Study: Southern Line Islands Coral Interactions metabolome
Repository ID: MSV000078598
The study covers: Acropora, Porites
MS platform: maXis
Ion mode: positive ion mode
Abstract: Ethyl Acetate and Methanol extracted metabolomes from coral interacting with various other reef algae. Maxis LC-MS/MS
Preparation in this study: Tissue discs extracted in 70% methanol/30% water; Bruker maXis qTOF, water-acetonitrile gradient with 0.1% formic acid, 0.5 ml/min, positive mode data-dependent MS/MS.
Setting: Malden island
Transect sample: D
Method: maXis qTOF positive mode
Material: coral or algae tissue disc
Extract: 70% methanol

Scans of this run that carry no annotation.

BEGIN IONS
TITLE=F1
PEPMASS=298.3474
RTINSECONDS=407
112.9902 26
121.0695 25
131.0404 25
132.9795 34
140.1471 23
155.0864 34
156.0894 28
158.1929 25
162.9403 30
173.0342 28
183.1366 31
184.2074 22
186.2133 32
197.0467 31
207.0237 24
209.0361 23
235.1591 23
238.0952 25
239.0359 35
252.0713 31
276.8442 26
298.3470 100
END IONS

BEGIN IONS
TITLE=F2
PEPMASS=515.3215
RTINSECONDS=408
93.0704 10
98.9771 12
111.1237 9
165.0954 10
175.1483 10
208.0935 8
221.1162 10
233.1939 13
234.1472 9
245.2326 9
249.1805 9
272.8290 11
305.2179 9
337.2778 13
347.2263 9
383.4113 11
445.1544 12
451.1923 9
484.1909 12
485.0596 10
512.3246 16
515.3199 100
END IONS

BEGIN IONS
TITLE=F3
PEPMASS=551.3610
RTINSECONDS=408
104.1069 9
135.1158 7
144.1025 9
173.0370 8
234.1441 8
236.1464 13
279.1276 10
290.1543 8
293.1743 8
303.1698 7
311.1506 8
318.1443 8
325.1511 8
351.9972 7
369.0508 8
393.2160 7
419.1901 7
421.2259 7
428.2358 7
428.6519 7
549.4102 7
551.3579 100
END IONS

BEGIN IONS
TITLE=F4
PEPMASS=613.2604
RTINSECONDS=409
129.0546 37
133.0692 30
151.0508 30
186.1170 30
187.1420 27
220.9298 28
226.1791 29
233.1068 27
287.3203 28
291.2402 27
319.2351 32
326.1640 33
349.0683 27
350.2443 29
360.9820 27
457.3304 28
487.1264 31
500.1801 29
513.3613 29
563.9465 36
595.2421 28
611.2857 100
END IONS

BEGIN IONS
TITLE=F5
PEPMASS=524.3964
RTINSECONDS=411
104.1088 15
131.0860 17
143.0841 14
164.9215 15
184.0729 15
198.0791 16
216.1837 17
216.9804 17
236.1489 72
237.1509 21
249.2325 15
278.1308 15
310.1507 16
317.0305 14
347.2188 18
371.1489 14
393.3185 14
402.9767 15
418.8558 15
483.5220 15
506.3869 40
524.3948 100
END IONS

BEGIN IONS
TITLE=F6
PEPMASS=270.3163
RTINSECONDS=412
45.0485 71
70.9453 61
97.0736 73
99.0456 100
101.9534 77
109.0709 64
129.0545 66
136.9915 89
154.9676 59
171.1050 73
172.1114 91
185.1163 70
193.0194 73
204.0592 71
210.9484 100
212.9099 95
213.0087 79
216.9394 86
217.9637 57
241.0929 71
254.0726 66
254.1166 84
END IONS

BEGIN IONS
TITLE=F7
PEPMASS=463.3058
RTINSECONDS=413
85.9799 4
117.0909 5
127.0456 4
137.0963 5
153.1396 5
188.0673 5
201.0764 6
219.1730 5
230.1141 5
325.1653 5
329.1902 6
363.0760 4
383.1557 4
392.1195 5
397.3113 5
402.2059 5
410.1722 5
416.3301 5
444.3568 5
446.2755 5
461.3379 6
463.3046 100
END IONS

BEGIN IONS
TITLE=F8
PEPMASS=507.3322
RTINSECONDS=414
95.0836 4
104.1098 4
110.9746 3
133.0942 3
150.9460 9
165.1258 4
168.9628 4
176.9914 6
184.0811 4
242.9950 4
313.2744 4
322.1001 4
341.1787 12
381.0992 4
382.1723 4
397.2041 5
445.2831 4
453.3545 4
477.1727 16
479.1811 4
505.3356 6
507.3276 100
END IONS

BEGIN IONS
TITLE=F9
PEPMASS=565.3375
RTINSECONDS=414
98.9770 21
155.0814 20
171.1204 22
194.0880 22
214.0351 21
226.9537 31
263.2135 23
268.9543 23
270.3147 57
271.3162 33
272.1682 23
272.3357 20
293.1722 100
294.1645 31
305.1687 25
322.4002 22
339.2795 24
383.9603 21
437.9979 20
472.2312 21
520.5692 23
565.3395 64
END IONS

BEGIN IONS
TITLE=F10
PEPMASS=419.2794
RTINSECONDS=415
111.0416 9
124.0837 6
141.0886 6
147.1138 7
156.0792 8
158.0347 7
158.0522 7
159.0948 8
179.1105 6
179.1434 10
215.1457 7
265.1348 7
272.8612 7
293.1331 11
312.8478 7
331.2003 6
334.1633 6
337.1635 7
341.1588 8
347.4294 6
417.2519 11
419.2765 100
END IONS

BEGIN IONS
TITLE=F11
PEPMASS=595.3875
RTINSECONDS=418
123.0396 6
145.1027 9
152.0429 6
160.8622 7
203.0283 5
219.1109 6
221.1070 6
238.2180 7
319.1848 6
323.1797 6
333.1595 7
362.4047 6
366.1425 7
408.9513 6
420.1802 8
422.1326 6
432.2810 6
442.0685 6
501.3195 6
542.7520 6
580.0629 6
595.3806 100
END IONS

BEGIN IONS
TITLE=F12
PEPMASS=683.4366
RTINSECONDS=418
163.1116 10
219.0991 9
267.1352 10
270.3260 18
290.2115 9
329.1248 11
339.1659 12
341.3319 12
353.2375 11
389.1844 11
398.1960 10
405.2408 10
409.2572 11
415.2420 9
419.1642 10
429.2531 9
435.0663 10
503.6841 9
566.1788 9
584.3081 11
593.2908 15
683.4306 100
END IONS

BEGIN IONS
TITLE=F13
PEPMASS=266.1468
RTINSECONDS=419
95.0837 47
98.9835 100
99.0285 49
104.1067 54
111.0816 88
123.0771 43
129.0205 48
131.0107 51
136.9354 45
147.0294 56
149.0126 47
155.0591 44
160.0453 49
174.9032 43
191.0225 43
200.8872 48
201.0593 47
212.1437 50
217.0301 44
235.1408 46
236.9173 64
264.0926 56
END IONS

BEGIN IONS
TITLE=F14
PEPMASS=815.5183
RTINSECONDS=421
201.9774 13
290.9307 12
335.2515 12
368.2095 13
379.4419 14
389.2747 13
395.2545 16
418.8553 12
497.3745 12
516.3234 16
516.3998 13
518.2332 13
530.3185 14
569.3228 14
607.2660 13
666.1031 13
685.0153 16
685.0986 12
747.2578 14
774.2045 13
783.4246 13
815.5145 100
END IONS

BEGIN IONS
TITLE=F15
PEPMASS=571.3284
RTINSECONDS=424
99.0483 10
123.0787 12
126.1050 13
133.0841 10
135.1179 10
147.0794 11
149.0223 12
192.2016 10
213.1189 10
270.3147 10
280.1642 12
281.1960 11
286.3166 10
291.2324 24
292.2368 14
293.1706 63
294.1720 16
301.1402 100
302.1413 24
303.1452 10
320.2240 10
555.4233 13
END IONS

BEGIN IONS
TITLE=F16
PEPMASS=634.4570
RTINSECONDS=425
121.0673 50
133.0882 63
135.0993 44
157.0880 44
165.0875 63
168.1085 43
177.1094 71
199.0240 43
209.1163 40
210.1193 40
270.3149 100
290.2556 40
291.2308 91
305.0992 40
310.2450 42
335.2544 44
355.2490 45
362.7420 53
362.9391 41
407.3027 43
545.3842 53
632.3474 40
END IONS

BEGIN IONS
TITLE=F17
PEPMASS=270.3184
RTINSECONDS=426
99.0461 100
100.0410 43
109.1005 52
131.0697 44
132.9609 58
135.0113 46
146.0558 55
163.1520 51
164.9568 43
173.0103 52
174.1405 44
177.0362 39
183.0689 53
198.1377 44
201.0195 46
201.0420 40
210.0613 48
210.9450 40
227.1612 44
231.0746 48
237.1130 76
239.0631 43
END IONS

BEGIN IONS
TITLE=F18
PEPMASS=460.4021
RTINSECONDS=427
161.1145 8
185.1104 8
186.0920 8
193.9436 9
235.0610 10
237.1493 9
245.1825 8
248.1265 15
250.1092 8
251.1269 8
266.1329 8
300.0925 8
324.2643 10
337.1582 11
377.1981 8
400.3072 9
400.3510 8
402.2616 8
436.1581 9
458.2148 13
458.3767 10
460.3994 100
END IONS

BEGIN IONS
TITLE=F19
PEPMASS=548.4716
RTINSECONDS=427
121.0671 16
163.1103 15
165.0887 17
165.1077 11
177.1122 21
209.1269 13
236.1450 15
247.2014 19
270.3138 100
271.3212 25
292.2388 11
301.1390 16
302.1466 12
364.0466 12
366.9384 11
400.9724 11
465.2309 12
492.3089 14
497.9199 12
511.4067 13
520.3369 11
545.3555 12
END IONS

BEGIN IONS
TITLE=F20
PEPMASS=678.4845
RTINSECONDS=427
72.8928 62
108.0938 70
133.0849 100
133.9841 59
165.0949 61
177.1125 67
206.1651 62
211.1271 58
245.1545 59
260.1866 61
283.1145 58
293.1036 59
336.2650 76
349.1708 97
355.2485 59
377.2661 61
399.2509 61
407.2419 58
421.1797 61
474.2525 63
523.2784 66
675.3597 68
END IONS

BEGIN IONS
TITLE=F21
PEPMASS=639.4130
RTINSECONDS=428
243.1271 4
270.3169 10
271.3134 6
311.2694 3
349.1754 4
359.2684 3
361.2369 3
363.1513 8
363.1816 4
365.1224 3
372.1728 4
373.2948 5
388.2582 5
390.8508 4
395.3533 4
400.2717 4
407.8369 4
420.3351 3
480.4320 4
580.2477 4
637.4081 4
639.4103 100
END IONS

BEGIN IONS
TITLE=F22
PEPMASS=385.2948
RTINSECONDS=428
107.0844 11
111.1151 13
113.0197 12
114.0504 14
134.0958 16
135.0859 11
148.1112 11
172.9712 14
176.1054 18
185.1106 14
193.1214 13
212.0595 13
213.0810 13
214.1660 12
217.1883 13
235.0979 14
243.2109 12
245.0955 14
257.1715 12
295.1178 12
311.0657 12
385.2896 100
END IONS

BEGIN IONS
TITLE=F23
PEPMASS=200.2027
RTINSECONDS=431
98.9749 35
106.9938 58
116.9271 28
117.9337 48
122.9512 38
128.0637 42
138.9503 29
139.9492 36
140.9562 100
147.0800 45
155.9724 34
156.9597 33
158.9746 53
160.9909 51
173.0943 53
174.9742 54
176.9781 36
183.0799 20
185.0890 30
END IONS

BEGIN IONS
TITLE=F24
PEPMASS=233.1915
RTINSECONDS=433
102.9059 30
105.0705 32
119.0847 27
120.0946 23
121.1044 27
132.0560 32
132.0880 29
133.0689 54
133.1010 25
147.1127 26
149.1315 27
151.8661 26
160.1056 23
173.1009 25
174.1327 26
175.1137 40
187.0626 23
187.1470 26
189.1247 27
201.1283 50
203.1446 24
217.1577 100
END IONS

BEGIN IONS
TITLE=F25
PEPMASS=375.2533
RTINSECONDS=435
93.0683 24
133.1057 22
141.0556 21
143.0839 22
148.0738 23
149.1268 24
161.1298 21
163.1435 20
171.1264 24
199.1492 35
207.0637 21
233.0730 24
239.1281 21
249.1185 21
263.1231 22
267.2050 21
277.0693 21
292.1473 26
332.1612 20
344.1913 20
357.1722 21
375.2503 100
END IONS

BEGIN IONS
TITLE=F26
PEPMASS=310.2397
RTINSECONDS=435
91.0537 46
95.0895 50
107.0495 100
107.0947 57
111.0795 54
132.0927 51
135.0461 64
138.9151 44
145.0428 47
147.0801 50
149.0582 58
149.1341 57
154.9476 54
168.9637 66
172.9870 52
179.0441 50
189.0443 46
200.1008 52
203.1474 61
237.0949 58
253.1340 61
271.0923 56
END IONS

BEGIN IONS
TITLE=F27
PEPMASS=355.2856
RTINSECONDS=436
109.1029 58
111.1152 41
113.0643 49
121.1002 39
122.8873 48
145.0908 46
147.0440 53
162.9388 47
164.1300 46
167.0676 55
184.1121 42
187.0248 46
196.9741 50
197.0943 100
203.1134 45
222.9072 88
225.1264 51
270.9155 60
311.1749 48
321.7788 48
327.1708 48
355.2870 77
END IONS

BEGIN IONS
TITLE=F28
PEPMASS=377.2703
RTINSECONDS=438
95.0468 63
109.1019 100
117.0740 59
119.0848 80
131.0844 62
132.0915 56
147.1150 58
149.0588 54
151.1436 61
161.0970 64
161.1349 81
169.0968 72
171.0319 54
171.1207 57
173.1389 83
175.1478 59
201.1570 52
285.2168 62
311.1818 57
335.2188 59
374.3379 60
375.2422 82
END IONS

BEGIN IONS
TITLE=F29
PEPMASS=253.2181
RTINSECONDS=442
95.0894 46
98.9750 38
101.9512 46
102.0256 69
109.1019 37
116.0443 49
119.0153 47
119.0891 100
121.0999 41
133.0758 52
135.0785 51
136.9330 60
137.1451 42
139.0090 41
145.1243 43
153.0285 38
168.9538 49
174.0382 39
174.9795 44
197.0522 41
226.1188 43
231.9224 39
END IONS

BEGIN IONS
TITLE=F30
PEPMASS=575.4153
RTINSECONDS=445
49.9786 9
109.1020 12
222.1472 17
255.1714 11
291.2299 13
297.2363 29
298.2412 13
298.3615 11
306.8716 10
309.1956 13
379.2059 10
380.2570 10
449.2832 10
461.2458 16
483.1719 10
499.3389 10
513.3295 10
523.2570 9
551.3505 10
573.3489 13
573.4348 11
575.4139 100
END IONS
